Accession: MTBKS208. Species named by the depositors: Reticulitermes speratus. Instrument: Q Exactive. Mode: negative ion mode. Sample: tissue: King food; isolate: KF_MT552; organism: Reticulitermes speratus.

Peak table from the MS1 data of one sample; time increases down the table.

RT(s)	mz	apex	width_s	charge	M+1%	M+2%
401	305.9265	1.4e4	53	-	-	-
401	337.8627	1.1e4	16	-	-	-
403	385.8346	1.6e4	35	-	-	-
403	237.8880	1.3e4	20	-	-	-
403	349.8256	1.3e4	63	-	-	-
403	345.1558	1.2e4	44	-	-	-
403	284.9685	1.1e4	7	-	-	-
403	331.1402	9.8e3	26	-	-	-
405	311.2231	1.6e4	22	-	-	-
405	309.9574	1.3e4	20	-	-	-
405	395.8661	1.3e4	24	-	-	-
405	369.8779	1.1e4	24	-	-	-
405	305.9094	9.9e3	9	-	-	-
408	479.8039	1.6e4	54	-	-	-
408	351.0491	1.5e4	55	-	-	-
408	287.1139	1.3e4	71	-	-	-
408	237.9074	1.3e4	138	-	-	-
408	403.1978	1.2e4	46	-	-	-
408	315.1449	9.1e3	12	-	-	-
410	340.8907	1.5e4	48	-	-	-
410	449.8468	1.5e4	30	-	-	-
410	493.8203	1.3e4	24	-	-	-
413	315.2543	5.5e4	10	-	-	-
413	273.0983	1.4e4	24	-	-	-
413	316.8493	1.3e4	48	-	-	-
413	297.8273	1.3e4	58	-	-	-
415	388.8750	1.5e4	55	-	-	-
415	361.0108	1.2e4	16	-	-	-
415	357.9246	1.2e4	37	-	-	-
417	373.1514	1.3e4	10	-	-	-
417	232.9248	1.0e4	37	-	-	-
417	277.9369	8.8e3	18	-	-	-
419	425.8642	3.2e4	117	-	-	-
419	502.7813	2.1e4	10	-	-	-
419	327.9558	1.5e4	44	-	-	-
419	289.1296	1.3e4	30	-	-	-
419	324.8590	1.3e4	18	-	-	-
419	457.1201	1.1e4	16	-	-	-
419	494.7909	1.0e4	10	-	-	-
419	311.8337	9.8e3	10	-	-	-
